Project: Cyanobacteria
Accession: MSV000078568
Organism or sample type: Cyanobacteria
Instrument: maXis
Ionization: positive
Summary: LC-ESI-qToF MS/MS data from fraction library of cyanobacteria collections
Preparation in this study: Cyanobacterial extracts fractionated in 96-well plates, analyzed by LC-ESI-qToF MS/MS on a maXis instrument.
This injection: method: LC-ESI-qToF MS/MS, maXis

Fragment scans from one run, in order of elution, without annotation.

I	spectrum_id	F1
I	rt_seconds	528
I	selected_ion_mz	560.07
[227.95, 51%]
[288.92, 68%]
[292.27, 70%]
[355.92, 45%]
[356.92, 73%]
[401.04, 56%]
[424.89, 75%]
[519.49, 48%]
[560.13, 100%]
[560.39, 49%]
$$$$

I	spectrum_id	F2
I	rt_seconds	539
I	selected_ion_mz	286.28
[61.92, 2%]
[65.53, 2%]
[124.58, 2%]
[171.16, 2%]
[220.94, 4%]
[226.65, 2%]
[234.65, 2%]
[268.31, 3%]
[284.30, 91%]
[286.31, 100%]
$$$$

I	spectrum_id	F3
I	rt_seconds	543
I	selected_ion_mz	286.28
[97.07, 3%]
[217.12, 3%]
[220.94, 6%]
[240.92, 3%]
[244.67, 3%]
[246.87, 4%]
[284.30, 56%]
[286.27, 2%]
[286.31, 100%]
[286.41, 3%]
$$$$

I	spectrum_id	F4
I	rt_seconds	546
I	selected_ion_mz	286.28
[114.17, 3%]
[131.11, 3%]
[150.49, 3%]
[156.99, 3%]
[168.62, 3%]
[172.06, 3%]
[220.94, 8%]
[284.29, 15%]
[284.33, 7%]
[286.31, 100%]
$$$$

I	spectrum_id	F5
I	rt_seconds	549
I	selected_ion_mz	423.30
[95.41, 2%]
[158.96, 2%]
[226.96, 3%]
[288.92, 15%]
[353.18, 3%]
[354.63, 2%]
[420.29, 4%]
[421.02, 2%]
[421.22, 3%]
[423.35, 100%]
$$$$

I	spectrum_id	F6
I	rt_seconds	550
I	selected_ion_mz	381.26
[109.10, 8%]
[128.97, 3%]
[130.16, 4%]
[201.09, 3%]
[226.95, 5%]
[271.31, 3%]
[359.79, 3%]
[370.88, 4%]
[381.30, 100%]
[381.36, 5%]
$$$$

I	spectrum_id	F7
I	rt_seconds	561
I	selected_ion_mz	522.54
[226.96, 3%]
[244.17, 3%]
[288.92, 3%]
[295.17, 3%]
[320.88, 4%]
[456.84, 5%]
[467.08, 3%]
[506.99, 3%]
[520.58, 5%]
[522.60, 100%]
$$$$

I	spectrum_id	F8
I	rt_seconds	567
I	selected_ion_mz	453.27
[368.25, 7%]
[412.29, 7%]
[416.76, 7%]
[418.81, 7%]
[419.34, 8%]
[433.81, 7%]
[451.21, 9%]
[453.04, 7%]
[453.32, 100%]
[453.52, 9%]
$$$$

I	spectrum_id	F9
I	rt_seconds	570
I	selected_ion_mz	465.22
[207.79, 11%]
[288.91, 9%]
[308.89, 8%]
[330.86, 9%]
[364.24, 8%]
[385.25, 8%]
[408.21, 23%]
[409.22, 26%]
[463.33, 8%]
[465.28, 100%]
$$$$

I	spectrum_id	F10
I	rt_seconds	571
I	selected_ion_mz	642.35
[226.96, 17%]
[304.85, 10%]
[337.87, 11%]
[355.90, 12%]
[449.31, 10%]
[507.16, 10%]
[573.32, 10%]
[642.05, 10%]
[642.31, 10%]
[642.42, 100%]
$$$$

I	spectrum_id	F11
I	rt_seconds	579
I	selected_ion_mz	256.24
[95.09, 5%]
[98.53, 5%]
[129.44, 5%]
[139.21, 6%]
[181.32, 6%]
[187.99, 5%]
[216.05, 5%]
[231.94, 5%]
[241.44, 5%]
[256.27, 100%]
$$$$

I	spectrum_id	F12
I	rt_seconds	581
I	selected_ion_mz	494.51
[132.26, 7%]
[184.89, 7%]
[226.95, 13%]
[270.32, 8%]
[288.93, 11%]
[393.37, 7%]
[444.83, 8%]
[471.26, 8%]
[492.30, 8%]
[494.57, 100%]
$$$$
